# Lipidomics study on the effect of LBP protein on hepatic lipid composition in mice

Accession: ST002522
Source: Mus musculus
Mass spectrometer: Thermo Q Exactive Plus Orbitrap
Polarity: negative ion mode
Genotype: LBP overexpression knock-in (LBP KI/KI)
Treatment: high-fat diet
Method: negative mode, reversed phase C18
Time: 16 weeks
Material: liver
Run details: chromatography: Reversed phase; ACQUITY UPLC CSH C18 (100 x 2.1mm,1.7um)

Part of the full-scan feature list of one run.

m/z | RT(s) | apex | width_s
771.2327 | 83 | 4.5e4 | 8
578.7867 | 83 | 4.4e4 | 19
490.8128 | 83 | 4.3e4 | 7
311.9875 | 83 | 3.8e4 | 16
395.1274 | 83 | 3.5e4 | 7
703.2466 | 85 | 1.6e5 | 12
595.2861 | 85 | 1.0e5 | 12
582.2214 | 85 | 9.3e4 | 12
538.8510 | 85 | 6.1e4 | 22
606.8388 | 85 | 5.7e4 | 14
569.2686 | 86 | 1.8e5 | 16
555.2696 | 86 | 1.1e5 | 12
531.2695 | 86 | 9.7e4 | 15
586.3120 | 86 | 7.9e4 | 12
610.3119 | 86 | 7.7e4 | 11
360.2190 | 86 | 7.4e4 | 15
481.2545 | 86 | 6.9e4 | 12
282.0478 | 86 | 4.0e4 | 15
510.7980 | 86 | 3.6e4 | 11
215.1634 | 87 | 4.4e4 | 27
215.0680 | 87 | 3.6e4 | 12
254.8909 | 87 | 3.5e4 | 20
410.8630 | 89 | 1.4e5 | 31
342.8759 | 89 | 8.5e4 | 32
494.8242 | 89 | 6.6e4 | 20
353.1976 | 89 | 6.1e4 | 11
522.2591 | 89 | 5.1e4 | 11
335.9485 | 89 | 4.5e4 | 22
397.2237 | 89 | 4.0e4 | 11
410.2344 | 90 | 2.1e5 | 12
566.2471 | 90 | 5.3e4 | 12
330.9944 | 90 | 5.1e4 | 19
409.1429 | 90 | 3.7e4 | 7
386.2346 | 91 | 2.9e5 | 12
562.3119 | 91 | 2.4e5 | 13
263.0067 | 91 | 8.5e4 | 50
370.9284 | 91 | 7.2e4 | 38
764.2750 | 93 | 8.0e4 | 8
223.0062 | 93 | 6.8e4 | 24
780.2487 | 93 | 5.9e4 | 8
213.0135 | 93 | 5.9e4 | 24
536.2965 | 93 | 5.4e4 | 12
474.2596 | 93 | 4.8e4 | 11
281.1738 | 93 | 3.6e4 | 23
680.3142 | 94 | 2.2e5 | 11
512.2960 | 94 | 2.1e5 | 11
696.2882 | 94 | 1.9e5 | 12
287.2208 | 94 | 1.1e5 | 144
656.3516 | 94 | 9.3e4 | 15
602.2993 | 94 | 7.7e4 | 13
824.2348 | 94 | 6.6e4 | 8
848.2353 | 94 | 4.6e4 | 5
562.8124 | 94 | 4.5e4 | 27
552.3057 | 95 | 1.1e5 | 11
570.2775 | 95 | 6.8e4 | 15
676.2240 | 95 | 6.2e4 | 11
457.3141 | 95 | 5.1e4 | 5
498.2598 | 95 | 4.2e4 | 12
528.3055 | 97 | 2.2e5 | 12
608.2362 | 97 | 1.5e5 | 10
740.2754 | 97 | 1.5e5 | 13
756.2476 | 97 | 1.0e5 | 8
251.9870 | 97 | 9.8e4 | 42
434.2337 | 97 | 6.3e4 | 11
478.8504 | 97 | 6.0e4 | 39
286.8628 | 97 | 4.1e4 | 17
592.2623 | 98 | 2.6e5 | 13
632.3525 | 98 | 2.2e5 | 12
649.2909 | 98 | 9.5e4 | 15
718.2834 | 98 | 9.5e4 | 15
557.2851 | 98 | 8.3e4 | 8
283.2624 | 98 | 7.7e4 | 35
513.3877 | 98 | 6.4e4 | 7
478.2909 | 98 | 6.3e4 | 8
299.2206 | 98 | 6.1e4 | 27
734.2550 | 98 | 6.0e4 | 7
291.1583 | 98 | 5.2e4 | 13
412.2502 | 98 | 4.8e4 | 13
646.2859 | 98 | 4.3e4 | 7
748.3005 | 98 | 4.3e4 | 9
284.1929 | 98 | 4.1e4 | 12
578.2986 | 99 | 2.0e5 | 12
266.0740 | 99 | 1.3e5 | 50
724.3008 | 99 | 1.2e5 | 11
716.2748 | 99 | 1.1e5 | 15
552.2698 | 99 | 9.7e4 | 7
808.2616 | 99 | 8.6e4 | 15
533.2850 | 99 | 8.5e4 | 10
667.3362 | 99 | 7.5e4 | 10
303.2307 | 99 | 7.2e4 | 8
606.2995 | 99 | 7.1e4 | 12
716.3124 | 99 | 7.0e4 | 8
742.2836 | 99 | 5.7e4 | 19
636.2886 | 99 | 5.6e4 | 5
662.2593 | 99 | 5.5e4 | 11
589.3023 | 99 | 4.6e4 | 8
289.1272 | 99 | 4.6e4 | 32
1107.6565 | 99 | 4.4e4 | 7
319.2254 | 101 | 2.7e5 | 11
633.3180 | 101 | 1.8e5 | 13
608.3540 | 101 | 1.3e5 | 16
241.1790 | 101 | 9.2e4 | 15
337.2030 | 101 | 9.1e4 | 9
1043.6049 | 101 | 7.0e4 | 7
267.1948 | 101 | 6.9e4 | 18
297.2050 | 101 | 5.9e4 | 40
802.2442 | 101 | 4.6e4 | 11
217.1060 | 101 | 4.5e4 | 21
648.2886 | 102 | 2.3e5 | 13
504.3062 | 102 | 1.7e5 | 13
593.2663 | 102 | 8.8e4 | 12
421.2962 | 102 | 7.1e4 | 20
306.9663 | 102 | 6.0e4 | 19
558.2333 | 102 | 5.4e4 | 7
349.8723 | 102 | 5.4e4 | 36
720.2102 | 102 | 4.6e4 | 14
584.2367 | 103 | 2.2e5 | 12
528.2689 | 103 | 1.3e5 | 9
636.2498 | 103 | 1.0e5 | 13
609.3564 | 103 | 8.6e4 | 8
630.2328 | 103 | 7.3e4 | 11
506.9027 | 103 | 6.2e4 | 16
784.2616 | 103 | 5.9e4 | 8
559.3012 | 103 | 5.2e4 | 12
228.9749 | 103 | 5.0e4 | 21
279.2310 | 103 | 4.6e4 | 15
527.3921 | 103 | 3.9e4 | 17
762.2712 | 103 | 3.8e4 | 11
554.2987 | 105 | 1.3e5 | 12
652.2233 | 105 | 9.9e4 | 12
295.0820 | 105 | 9.6e4 | 50
694.2841 | 105 | 8.3e4 | 15
213.0134 | 105 | 6.5e4 | 16
612.2865 | 105 | 6.3e4 | 11
214.9505 | 105 | 6.1e4 | 46
698.2192 | 105 | 5.7e4 | 7
496.2649 | 106 | 1.7e5 | 17
303.1976 | 106 | 1.2e5 | 11
500.3642 | 106 | 1.0e5 | 16
279.0370 | 106 | 9.1e4 | 29
577.2728 | 106 | 7.1e4 | 15
258.0576 | 106 | 6.5e4 | 9
219.0855 | 106 | 6.2e4 | 44
226.9946 | 106 | 5.3e4 | 7
551.2568 | 106 | 5.2e4 | 10
369.0962 | 106 | 5.1e4 | 11
407.1845 | 106 | 5.0e4 | 15
370.9721 | 106 | 4.8e4 | 23
526.3111 | 107 | 1.3e5 | 10
301.5400 | 107 | 1.1e5 | 22
700.3015 | 107 | 1.1e5 | 13
522.2803 | 107 | 7.4e4 | 13
250.1430 | 107 | 5.7e4 | 15
219.9837 | 107 | 5.2e4 | 11
267.9425 | 107 | 4.4e4 | 16
231.1221 | 107 | 4.2e4 | 16
614.3434 | 109 | 2.2e5 | 13
228.7968 | 109 | 1.3e5 | 32
377.0831 | 109 | 9.1e4 | 29
388.8715 | 109 | 6.2e4 | 30
330.9943 | 109 | 5.6e4 | 12
504.2705 | 109 | 5.3e4 | 12
324.9215 | 109 | 5.3e4 | 19
233.9913 | 109 | 4.6e4 | 32
658.3299 | 110 | 1.5e5 | 13
438.9155 | 110 | 7.5e4 | 39
372.8989 | 110 | 7.2e4 | 15
462.2657 | 110 | 6.7e4 | 11
208.9516 | 110 | 5.1e4 | 28
634.3693 | 110 | 5.0e4 | 7
674.3033 | 110 | 4.9e4 | 7
383.1120 | 110 | 4.9e4 | 15
530.3215 | 110 | 4.8e4 | 8
497.2688 | 110 | 4.8e4 | 13
215.0665 | 110 | 4.5e4 | 15
444.9329 | 110 | 4.4e4 | 9
484.8674 | 110 | 4.0e4 | 11
304.0004 | 110 | 3.9e4 | 13
612.2488 | 110 | 3.9e4 | 8
247.8079 | 111 | 1.3e5 | 32
293.2103 | 111 | 6.8e4 | 15
462.8765 | 111 | 6.6e4 | 24
271.0027 | 111 | 5.0e4 | 32
381.2292 | 111 | 4.8e4 | 9
286.9678 | 113 | 1.8e5 | 36
552.3272 | 113 | 9.9e4 | 12
238.9168 | 113 | 7.9e4 | 40
726.3160 | 113 | 5.1e4 | 12
208.9830 | 113 | 4.8e4 | 20
384.8600 | 113 | 4.4e4 | 9
281.1739 | 113 | 3.6e4 | 13
354.9548 | 114 | 1.1e5 | 85
292.9847 | 114 | 8.7e4 | 37
400.9065 | 114 | 4.8e4 | 16
254.9151 | 114 | 4.8e4 | 17
490.9296 | 114 | 4.1e4 | 9
502.2914 | 115 | 2.1e5 | 13
249.8060 | 115 | 5.6e4 | 29
321.9503 | 115 | 4.7e4 | 12
422.9417 | 117 | 7.6e4 | 21
526.2903 | 118 | 2.0e5 | 16
253.9634 | 118 | 1.1e5 | 42
456.8589 | 118 | 6.3e4 | 19
297.9833 | 118 | 6.1e4 | 21
299.9171 | 118 | 5.0e4 | 13
226.9640 | 118 | 4.9e4 | 12
384.9329 | 118 | 4.7e4 | 12
473.2794 | 119 | 7.4e4 | 4
272.2294 | 119 | 5.3e4 | 55
281.0343 | 119 | 4.8e4 | 32
214.0315 | 119 | 4.7e4 | 19
215.0181 | 121 | 1.1e5 | 59
540.2880 | 122 | 2.9e5 | 10
687.3225 | 122 | 1.1e5 | 12
202.0128 | 122 | 7.0e4 | 43
298.2447 | 122 | 6.6e4 | 44
289.1272 | 122 | 5.0e4 | 8
744.2885 | 123 | 2.7e5 | 14
720.3272 | 123 | 1.5e5 | 8
215.0200 | 123 | 1.3e5 | 57
660.2773 | 123 | 1.2e5 | 11
540.5528 | 123 | 1.1e5 | 10
828.2483 | 123 | 1.1e5 | 14
616.3580 | 123 | 1.1e5 | 11
298.1121 | 123 | 9.8e4 | 12
1119.6180 | 123 | 8.4e4 | 7
343.2467 | 123 | 7.9e4 | 7
640.3907 | 123 | 7.8e4 | 10
339.2518 | 123 | 6.5e4 | 28
838.2019 | 123 | 6.1e4 | 5
731.3438 | 123 | 5.4e4 | 7
592.2896 | 125 | 3.0e5 | 14
652.3414 | 125 | 2.6e5 | 10
686.2557 | 125 | 2.5e5 | 14
641.3748 | 125 | 2.5e5 | 11
760.2620 | 125 | 2.3e5 | 12
806.2585 | 125 | 2.3e5 | 14
1171.6314 | 125 | 2.1e5 | 10
640.2509 | 125 | 1.1e5 | 11
822.2318 | 125 | 1.1e5 | 15
239.0906 | 125 | 7.8e4 | 20
736.3017 | 125 | 7.5e4 | 10
313.2001 | 125 | 7.0e4 | 12
214.1431 | 125 | 5.0e4 | 24
390.9040 | 125 | 4.8e4 | 11
754.2443 | 126 | 2.2e5 | 11
685.2495 | 126 | 1.7e5 | 7
557.3175 | 126 | 1.4e5 | 14
708.2404 | 126 | 1.3e5 | 14
654.3075 | 126 | 1.2e5 | 11
201.0749 | 126 | 1.1e5 | 22
655.3098 | 126 | 8.6e4 | 7
622.2350 | 126 | 8.4e4 | 11
421.2963 | 126 | 8.1e4 | 16
890.2185 | 126 | 7.5e4 | 7
229.9506 | 126 | 6.8e4 | 48
649.3900 | 126 | 6.4e4 | 12
214.9507 | 126 | 6.4e4 | 24
1061.6723 | 128 | 2.7e5 | 8
666.2724 | 128 | 1.6e5 | 14
528.3057 | 128 | 1.4e5 | 11
222.0477 | 128 | 1.2e5 | 48
638.3637 | 128 | 1.0e5 | 20
270.2136 | 128 | 8.8e4 | 24
594.3376 | 128 | 8.2e4 | 14
770.3037 | 128 | 7.2e4 | 22
241.1063 | 128 | 6.7e4 | 36
947.6061 | 129 | 2.6e5 | 8
702.3164 | 129 | 2.5e5 | 14
301.5408 | 129 | 2.2e5 | 12
556.3142 | 129 | 1.8e5 | 12
812.2759 | 129 | 1.2e5 | 15
457.3140 | 129 | 1.1e5 | 15
807.2612 | 129 | 8.3e4 | 14
307.0339 | 129 | 8.2e4 | 56
377.2704 | 129 | 7.9e4 | 27
734.2582 | 129 | 7.5e4 | 18
204.9916 | 129 | 5.9e4 | 67
588.2501 | 130 | 2.5e5 | 12
696.3000 | 130 | 1.7e5 | 16
650.3038 | 130 | 1.4e5 | 14
536.2361 | 130 | 1.4e5 | 8
309.2050 | 130 | 1.4e5 | 24
632.3378 | 130 | 1.4e5 | 7
610.3689 | 130 | 1.3e5 | 15
764.2873 | 130 | 9.1e4 | 12
506.3215 | 132 | 2.2e5 | 16
582.2332 | 132 | 1.6e5 | 12
650.2198 | 132 | 1.2e5 | 8
316.2552 | 132 | 8.7e4 | 81
279.0371 | 132 | 8.3e4 | 22
712.2711 | 132 | 8.2e4 | 7
604.2245 | 132 | 8.1e4 | 5
493.2384 | 132 | 7.2e4 | 8
341.2674 | 132 | 6.9e4 | 13
239.1270 | 132 | 5.8e4 | 16
329.2313 | 132 | 5.3e4 | 16
973.6215 | 133 | 1.4e5 | 11
306.0743 | 133 | 8.5e4 | 13
618.3042 | 133 | 6.7e4 | 7
213.0133 | 133 | 5.8e4 | 17
243.1948 | 133 | 5.6e4 | 13
216.0342 | 133 | 4.8e4 | 17
211.1321 | 134 | 9.7e4 | 34
683.2780 | 134 | 9.5e4 | 8
238.9169 | 134 | 6.9e4 | 27
255.1220 | 134 | 5.1e4 | 19
592.3586 | 136 | 1.6e5 | 19
615.2691 | 136 | 9.6e4 | 12
797.2598 | 136 | 8.4e4 | 11
292.9848 | 136 | 7.9e4 | 75
657.2747 | 136 | 6.7e4 | 12
507.3660 | 136 | 5.4e4 | 11
565.3308 | 136 | 5.1e4 | 7
253.1427 | 136 | 3.8e4 | 30
221.1528 | 136 | 3.8e4 | 19
608.2491 | 137 | 1.9e5 | 12
390.2657 | 137 | 1.8e5 | 9
735.2918 | 137 | 1.8e5 | 13
562.2517 | 137 | 1.6e5 | 12
819.2496 | 137 | 9.3e4 | 8
744.2233 | 137 | 8.1e4 | 23
590.3040 | 137 | 7.9e4 | 9
506.2856 | 137 | 7.4e4 | 9
658.3545 | 137 | 6.7e4 | 8
379.2660 | 137 | 6.2e4 | 12
335.0587 | 137 | 5.3e4 | 27
630.2399 | 138 | 1.1e5 | 11
377.0832 | 138 | 1.0e5 | 25
697.3529 | 138 | 5.6e4 | 16
299.1845 | 138 | 4.5e4 | 31
281.1737 | 138 | 4.5e4 | 13
312.2244 | 138 | 4.4e4 | 16
207.1009 | 138 | 3.6e4 | 24
614.2656 | 140 | 2.7e5 | 15
729.2740 | 140 | 1.5e5 | 11
682.2530 | 140 | 1.4e5 | 12
803.2774 | 140 | 8.1e4 | 11
698.2291 | 140 | 7.6e4 | 11
578.2172 | 140 | 7.2e4 | 9
767.2279 | 140 | 5.2e4 | 9
297.2051 | 140 | 4.9e4 | 24
264.9327 | 140 | 4.1e4 | 23
568.2635 | 140 | 4.1e4 | 12
257.2103 | 140 | 4.0e4 | 28
812.2096 | 140 | 4.0e4 | 11
865.2472 | 140 | 4.0e4 | 5
295.1532 | 140 | 3.8e4 | 15
676.2350 | 141 | 1.4e5 | 12
229.9964 | 141 | 1.1e5 | 43
297.9836 | 141 | 9.2e4 | 96
536.2500 | 141 | 6.6e4 | 8
664.4164 | 142 | 1.8e5 | 11
319.2257 | 142 | 6.4e4 | 13
622.3309 | 142 | 5.4e4 | 16
310.8556 | 142 | 3.6e4 | 30
579.2889 | 144 | 4.3e4 | 9
263.0371 | 144 | 3.6e4 | 34
526.3479 | 145 | 8.9e4 | 12
691.3945 | 145 | 5.9e4 | 11
214.9923 | 145 | 4.4e4 | 15
511.3011 | 146 | 2.6e5 | 12
236.0134 | 146 | 1.3e5 | 156
655.4177 | 146 | 1.0e5 | 12
418.2936 | 146 | 5.0e4 | 7
354.2992 | 146 | 4.3e4 | 12
321.9505 | 146 | 3.8e4 | 32
680.4112 | 146 | 3.6e4 | 12
436.2806 | 148 | 1.4e5 | 11
504.3067 | 148 | 6.6e4 | 20
558.9167 | 148 | 3.8e4 | 31
422.9421 | 149 | 8.4e4 | 39
428.9588 | 149 | 4.2e4 | 28
438.9157 | 149 | 3.9e4 | 23
214.9523 | 150 | 3.9e4 | 17
552.3640 | 152 | 9.5e4 | 10
410.8623 | 152 | 6.6e4 | 39
312.2525 | 153 | 7.5e4 | 12
245.9689 | 153 | 3.6e4 | 30
466.2910 | 156 | 2.2e5 | 12
247.8080 | 156 | 2.0e5 | 39
249.8061 | 156 | 9.0e4 | 36
461.3486 | 156 | 5.5e4 | 10
462.2963 | 156 | 4.7e4 | 11
471.3775 | 157 | 8.8e4 | 10
490.9293 | 157 | 5.9e4 | 30
553.2840 | 157 | 5.3e4 | 10
455.0991 | 157 | 3.6e4 | 36
332.9196 | 158 | 5.3e4 | 35
436.8748 | 158 | 4.4e4 | 39
762.4135 | 158 | 4.1e4 | 11
483.3779 | 160 | 4.1e4 | 12
360.9720 | 161 | 6.0e4 | 36
304.0007 | 161 | 5.9e4 | 42
582.8774 | 161 | 5.2e4 | 27
365.9708 | 161 | 4.7e4 | 39
322.9021 | 161 | 4.1e4 | 32
214.9492 | 161 | 3.7e4 | 14
566.8341 | 161 | 3.5e4 | 22
530.8634 | 163 | 7.8e4 | 31
